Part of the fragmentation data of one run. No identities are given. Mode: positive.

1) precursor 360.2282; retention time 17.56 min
{"mzs": [91.053,105.033,105.069,109.101,117.068,119.084,140.842,164.141,184.797,202.839,229.920,240.264,268.295,269.963,302.929,319.855,320.850,330.844], "intensities": [8,8,8,8,11,100,7,12,8,7,9,34,8,29,7,10,95,21]}

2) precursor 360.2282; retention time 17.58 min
{"mzs": [119.058,213.205,218.121,240.259,241.202,281.116,299.265,300.100,304.293,314.243,315.256,318.075,319.166,325.133,332.406,342.272,343.244,344.119], "intensities": [7,10,8,13,16,6,7,30,16,14,76,21,7,57,8,69,100,11]}

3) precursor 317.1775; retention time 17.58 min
{"mzs": [91.053,92.057,106.085,117.068,118.072,119.075,255.229,256.232], "intensities": [9,9,8,81,100,26,4,2]}

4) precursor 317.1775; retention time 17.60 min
{"mzs": [106.145,117.041,118.032,119.037,122.097,189.085,193.121,194.093,195.093,196.178,197.110,220.224,271.273,297.190,299.088], "intensities": [3,75,100,32,2,2,10,25,15,10,5,2,7,4,38]}

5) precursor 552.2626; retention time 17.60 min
{"mzs": [103.038,119.084,120.965,145.996,157.047,164.006,176.990,184.071,203.176,222.995,269.222,389.263,411.245,413.317,414.321,463.216,509.220,552.260], "intensities": [13,2,62,4,3,73,2,4,4,6,2,18,100,2,5,37,41,3]}

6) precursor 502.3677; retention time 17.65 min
{"mzs": [119.084,121.063,129.053,133.084,147.078,165.089,177.110,203.177,209.114,247.202,269.222,271.150,287.233,291.228,330.271,359.201,361.269,485.339], "intensities": [9,42,6,86,9,63,25,12,25,24,10,11,6,63,6,57,100,13]}

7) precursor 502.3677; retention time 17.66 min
{"mzs": [359.189,361.245,441.267,484.272,485.319,485.998], "intensities": [2,29,2,27,100,5]}

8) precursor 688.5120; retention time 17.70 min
{"mzs": [95.085,97.100,99.116,111.115,117.089,131.069,133.084,169.193,175.094,177.110,221.135,257.244], "intensities": [2,6,2,5,13,5,100,3,2,26,3,4]}

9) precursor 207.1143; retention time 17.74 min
{"mzs": [91.056,107.098,115.034,123.019,129.038,133.170,146.049,147.120,149.037,163.193,166.099,178.089,189.137,192.045,193.027,203.104], "intensities": [10,3,2,5,100,3,3,12,3,5,3,4,16,6,4,3]}

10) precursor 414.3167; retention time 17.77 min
{"mzs": [91.053,98.975,101.058,105.033,111.043,121.063,133.084,138.058,165.089,202.923,253.998,263.322,265.254,280.695,325.267,326.961,344.972,354.299], "intensities": [8,6,8,8,9,20,9,5,19,5,6,5,5,5,9,38,100,5]}

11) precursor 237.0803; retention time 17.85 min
{"mzs": [116.967,117.069,134.977,152.987,195.033,237.081], "intensities": [100,2,12,3,84,3]}

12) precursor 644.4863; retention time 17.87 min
{"mzs": [97.100,99.116,111.115,113.131,117.089,131.069,133.084,169.193,175.094,177.110,221.135,257.244], "intensities": [4,3,4,3,16,5,100,3,3,25,3,6]}

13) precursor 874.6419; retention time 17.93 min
{"mzs": [504.217,590.359,688.757,689.700,690.753,778.539,786.705,787.615,788.604,789.287,802.655,803.791,816.370,832.498,839.474,856.528,857.522,865.709], "intensities": [3,9,5,100,3,3,3,46,5,3,4,3,3,3,5,11,10,3]}

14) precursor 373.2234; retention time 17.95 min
{"mzs": [135.032,187.085,245.170,253.070,254.321,260.282,261.198,269.179,284.195,299.081,311.019,313.060,314.995,317.170,329.099,337.177,355.224,356.698], "intensities": [11,20,11,10,18,12,13,16,15,10,12,13,15,16,21,10,100,56]}

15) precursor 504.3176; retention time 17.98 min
{"mzs": [97.072,108.043,114.978,116.954,205.241,210.910,221.799,251.101,252.104,284.159,297.063,298.069,363.949,375.167,379.033,431.228,435.122,487.292], "intensities": [3,25,4,5,4,3,4,16,11,4,10,7,3,100,4,55,3,12]}

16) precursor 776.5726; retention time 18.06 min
{"mzs": [184.000,455.488,577.613,591.546,653.609,655.141,656.487,668.140,670.262,678.870,689.499,715.543,716.557,720.460,744.463,758.392,759.641,771.406], "intensities": [3,3,3,100,4,7,3,4,5,5,4,3,5,6,5,8,19,3]}

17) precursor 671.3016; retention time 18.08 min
{"mzs": [278.187,387.136,449.734,498.404,524.767,572.528,573.499,586.219,597.273,610.336,611.398,613.601,615.297,625.134,626.639,653.343,654.368,663.072], "intensities": [3,3,2,3,3,3,4,5,21,6,4,4,18,3,3,100,11,3]}

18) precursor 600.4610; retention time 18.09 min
{"mzs": [97.100,99.116,111.116,113.131,117.090,131.069,133.084,169.193,177.110,184.071,185.074,221.136,257.243,489.232], "intensities": [4,2,3,2,10,4,100,2,26,10,3,3,5,3]}

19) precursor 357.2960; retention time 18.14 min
{"mzs": [91.053,105.032,115.037,117.068,131.084,133.063,193.098,217.098,219.114,227.922,237.124,237.918,267.964,287.000,316.854,317.860,326.849,339.225], "intensities": [23,31,60,58,10,27,8,16,22,26,27,5,37,10,100,5,35,8]}

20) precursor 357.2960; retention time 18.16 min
{"mzs": [114.975,131.073,133.069,161.023,217.107,227.185,235.181,237.168,245.156,247.202,301.209,311.299,312.660,321.237,339.295,340.201,341.021,348.790], "intensities": [40,4,21,3,6,20,4,20,100,3,3,3,3,7,32,8,4,7]}

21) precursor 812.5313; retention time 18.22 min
{"mzs": [184.054,207.966,454.345,528.356,605.628,606.656,627.648,628.544,645.600,709.245,714.666,725.563,726.474,751.130,753.508,794.554,795.651,797.500], "intensities": [4,89,4,3,98,3,82,3,9,4,47,100,4,3,4,10,3,6]}

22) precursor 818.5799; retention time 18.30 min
{"mzs": [568.351,594.351,633.653,652.497,708.106,715.217,731.578,733.261,733.909,738.556,760.245,774.261,775.539,782.403,791.384,798.267,800.715,801.674], "intensities": [4,3,100,4,8,4,31,6,3,4,4,11,7,6,3,4,9,28]}

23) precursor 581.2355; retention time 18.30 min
{"mzs": [239.043,337.019,393.081,469.112,525.173,581.235], "intensities": [2,5,13,12,100,84]}

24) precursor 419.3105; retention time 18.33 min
{"mzs": [92.959,117.067,124.999,135.079,149.021,153.078,163.015,166.953,293.891], "intensities": [5,11,9,9,100,7,11,6,6]}

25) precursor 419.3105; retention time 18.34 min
{"mzs": [127.045,149.019,252.215,265.170,275.084,293.114,321.296,326.763,331.354,359.136,363.205,375.252,377.050,378.177,383.359,389.048,401.263,402.243], "intensities": [52,13,3,4,100,51,3,3,6,8,9,3,3,3,4,4,40,11]}

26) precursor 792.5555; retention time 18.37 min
{"mzs": [184.232,498.032,593.406,605.649,606.786,607.604,689.329,694.355,705.500,719.398,729.247,731.426,733.654,736.367,746.439,770.256,774.547,775.553], "intensities": [5,6,5,15,10,100,4,4,28,4,6,4,16,4,4,7,23,19]}

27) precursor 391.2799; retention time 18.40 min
{"mzs": [71.081,113.100,148.970,166.963,261.091,279.125,373.276,374.294], "intensities": [5,25,80,20,25,100,6,3]}

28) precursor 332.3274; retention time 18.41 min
{"mzs": [119.084,212.234,214.250,290.244,332.327], "intensities": [76,20,3,4,100]}

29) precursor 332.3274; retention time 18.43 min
{"mzs": [119.036,152.084,200.080,211.012,212.129,214.263,254.091,272.100,275.146,286.240,287.978,290.266,294.352,296.310,314.275,315.093], "intensities": [59,2,2,2,100,22,3,2,4,2,2,32,3,3,14,12]}

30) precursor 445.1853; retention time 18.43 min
{"mzs": [111.019,147.115,159.078,193.039,213.161,215.140,223.049,243.171,257.031,271.202,279.111,297.121,333.061,335.173,341.014,359.024,389.122,445.184], "intensities": [1,1,3,2,2,7,9,2,3,11,11,2,6,5,2,2,13,100]}

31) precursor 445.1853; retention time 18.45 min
{"mzs": [159.050,215.163,241.134,243.271,271.169,279.110,333.053,335.142,340.974,353.162,389.109,389.786,427.207,429.054], "intensities": [4,13,23,2,32,12,18,68,5,8,100,2,5,6]}

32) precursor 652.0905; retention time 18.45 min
{"mzs": [106.058,115.074,123.990,125.059,133.084,143.068,154.178,171.063,184.071,212.994,227.093,342.758,363.366,425.426,426.848,461.739], "intensities": [4,40,4,6,8,100,4,13,80,5,4,4,5,5,6,5]}

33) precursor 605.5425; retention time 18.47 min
{"mzs": [95.084,97.100,109.100,111.116,121.100,123.115,133.084,135.115,137.131,149.131,151.146,153.126,165.161,247.239,249.254,265.249,267.265,605.542], "intensities": [13,9,9,4,6,6,3,5,2,3,2,1,1,4,2,10,4,100]}

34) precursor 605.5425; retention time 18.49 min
{"mzs": [265.301,332.098,441.798,442.493,459.279,509.435,519.543,520.520,531.473,545.229,546.409,547.451,561.546,569.232,570.392,587.387,588.438,597.320], "intensities": [10,5,4,8,3,4,7,7,5,4,12,90,5,9,8,17,100,4]}

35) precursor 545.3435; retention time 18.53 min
{"mzs": [329.805,367.253,425.149,427.323,429.345,442.462,458.117,459.992,468.652,469.437,472.669,485.267,487.365,524.309,527.523,528.397,533.438,539.099], "intensities": [16,16,18,25,22,28,25,30,19,26,18,58,68,16,92,100,26,37]}

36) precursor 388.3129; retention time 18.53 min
{"mzs": [133.084,153.115,189.820,223.049,241.154,269.244,279.111,294.800,297.120,310.349,333.061,370.261,371.176], "intensities": [11,2,2,25,2,100,5,2,5,2,7,2,2]}

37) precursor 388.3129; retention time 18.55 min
{"mzs": [172.092,255.179,264.173,269.236,270.129,297.128,303.054,311.034,327.253,328.138,331.158,332.235,333.084,343.319,353.337,370.222,371.202,378.941], "intensities": [3,4,2,47,3,3,7,2,6,9,4,8,10,4,6,18,100,7]}

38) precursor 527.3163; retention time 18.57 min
{"mzs": [191.050,386.237,398.145,454.238,484.196,509.492,510.355], "intensities": [30,2,38,38,5,16,100]}

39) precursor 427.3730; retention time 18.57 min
{"mzs": [95.084,97.100,101.058,105.032,109.100,111.043,115.038,123.116,129.053,147.063,185.078,225.218,269.208,314.990,371.052], "intensities": [7,2,50,3,9,100,3,4,55,6,3,4,5,2,5]}

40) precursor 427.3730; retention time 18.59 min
{"mzs": [111.015,129.043,185.011,269.138,287.136,366.895,371.028,409.217,410.254], "intensities": [4,14,4,100,25,3,8,7,4]}

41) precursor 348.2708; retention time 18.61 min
{"mzs": [137.046,172.215,206.183,209.201,230.097,240.127,248.959,275.141,285.197,288.205,290.111,292.218,301.244,306.717,313.317,330.274,331.194,340.280], "intensities": [7,13,12,8,10,9,11,8,8,35,12,14,9,9,13,99,100,13]}

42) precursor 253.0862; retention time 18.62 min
{"mzs": [95.084,108.925,109.100,116.966,123.115,126.935,132.961,137.131,150.954,168.982,193.000,195.033,207.207,211.028,217.192,229.921,235.202,239.917], "intensities": [16,48,18,34,19,11,14,9,14,100,18,28,16,12,8,52,25,10]}

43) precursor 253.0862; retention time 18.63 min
{"mzs": [59.087,137.177,141.134,151.120,169.107,175.176,177.062,193.076,195.077,197.217,207.191,211.043,217.159,225.184,235.229], "intensities": [15,2,3,3,4,6,2,25,51,2,9,37,12,5,100]}

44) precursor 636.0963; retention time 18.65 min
{"mzs": [99.043,99.079,107.945,109.064,127.074,130.040,155.068,173.078,184.071,210.189,304.705,304.988,439.495,517.041,521.140,573.064,612.746,619.072], "intensities": [14,8,3,28,83,2,18,7,12,2,2,3,3,6,3,100,3,4]}

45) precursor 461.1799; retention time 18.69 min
{"mzs": [271.240,279.131,335.152,405.082,433.167,443.357], "intensities": [4,3,12,13,100,3]}

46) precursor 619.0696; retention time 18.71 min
{"mzs": [99.043,99.079,109.063,127.074,155.068,173.078,517.038,573.064], "intensities": [22,13,37,100,16,7,14,100]}

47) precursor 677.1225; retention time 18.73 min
{"mzs": [184.071,325.954,515.311,564.143], "intensities": [14,2,100,2]}

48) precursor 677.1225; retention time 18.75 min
{"mzs": [184.110,469.363,515.463,529.677,551.273,571.570,579.566,591.647,616.559,619.484,620.254,631.457,632.849,641.365,658.671,659.397,660.395,667.870], "intensities": [22,17,100,21,13,13,13,26,15,34,61,14,21,14,35,59,24,14]}

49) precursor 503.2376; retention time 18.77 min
{"mzs": [199.156,297.146,311.088,362.330,367.365,369.238,384.947,390.956,429.305,442.239,443.242,445.169,447.186,464.127,468.511,485.233,486.373,494.665], "intensities": [5,5,5,19,8,4,6,5,5,7,9,9,7,4,5,46,100,11]}

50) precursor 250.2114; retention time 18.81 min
{"mzs": [105.032,114.014,164.919,204.137,223.974,232.073,232.132,241.984,250.211], "intensities": [1,1,3,2,5,3,2,19,100]}

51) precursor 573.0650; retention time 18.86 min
{"mzs": [101.925,109.063,119.930,127.074,133.084,167.978,184.071,185.074,185.989,226.041,283.257,446.194,511.209,517.037,529.215,541.649,556.638,573.064], "intensities": [4,78,4,24,7,15,100,7,5,5,4,5,19,31,6,5,4,37]}

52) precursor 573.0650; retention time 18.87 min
{"mzs": [184.037,311.127,365.262,412.369,453.182,471.285,487.870,511.293,512.450,513.289,517.017,529.237,530.312,554.345,555.352,556.490,564.029,565.116], "intensities": [34,7,10,8,7,12,7,29,14,22,20,14,9,26,100,31,28,9]}

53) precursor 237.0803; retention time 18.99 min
{"mzs": [116.967,134.977,152.987,195.033,237.081], "intensities": [76,10,3,100,6]}

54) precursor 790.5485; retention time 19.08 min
{"mzs": [221.134,271.270,309.183,353.245,441.427,459.309,591.409,605.574,606.616,645.723,692.572,703.452,730.254,731.256,772.642,773.593,774.370], "intensities": [2,2,3,4,5,2,30,100,3,2,3,3,4,3,4,89,4]}

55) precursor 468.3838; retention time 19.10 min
{"mzs": [104.106,124.998,133.084,177.110,184.071,195.120,283.172], "intensities": [100,4,40,10,21,2,5]}

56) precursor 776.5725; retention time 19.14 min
{"mzs": [285.171,389.246,421.420,446.827,532.439,572.521,591.615,592.521,635.490,654.438,678.865,689.245,691.357,716.502,732.339,733.263,758.242,759.584], "intensities": [5,6,7,5,6,13,100,8,7,11,5,7,7,6,7,5,37,44]}

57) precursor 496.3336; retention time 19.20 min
{"mzs": [104.106,184.071,258.107,313.270,478.323,496.333], "intensities": [51,100,2,3,10,20]}

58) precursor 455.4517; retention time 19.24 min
{"mzs": [199.174,213.069,228.252,273.131,283.296,287.086,314.322,315.284,329.221,350.318,375.233,392.692,395.132,397.272,419.408,437.371,438.322,447.023], "intensities": [5,6,100,5,5,5,36,8,8,12,9,6,11,9,5,62,14,5]}

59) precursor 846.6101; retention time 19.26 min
{"mzs": [562.407,564.400,596.394,639.731,660.615,661.818,712.546,744.125,748.632,759.663,760.952,761.767,772.559,786.681,787.549,788.617,828.634,829.356], "intensities": [9,8,5,10,4,100,5,5,8,8,8,4,4,7,5,9,14,9]}

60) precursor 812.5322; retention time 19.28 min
{"mzs": [184.112,207.952,356.271,454.251,528.340,604.996,605.703,627.650,645.623,709.099,714.692,725.517,727.248,753.723,775.760,794.324,795.808,803.801], "intensities": [3,73,4,7,6,4,100,61,7,5,61,92,3,4,4,9,8,5]}

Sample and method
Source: Homo sapiens
MS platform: LTQ Orbitrap Velos
Sample: strain: Calu-3; treatment: mock infection; time: 7 h; material: cultured lung cells, lipid extract; method: lipidomics LC-MS/MS, positive mode, C18 column, LTQ Orbitrap Velos; extract: MPLEx chloroform/methanol, organic phase (lipids)
Dataset: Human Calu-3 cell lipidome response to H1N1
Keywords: omics, lipidomics, H7N9
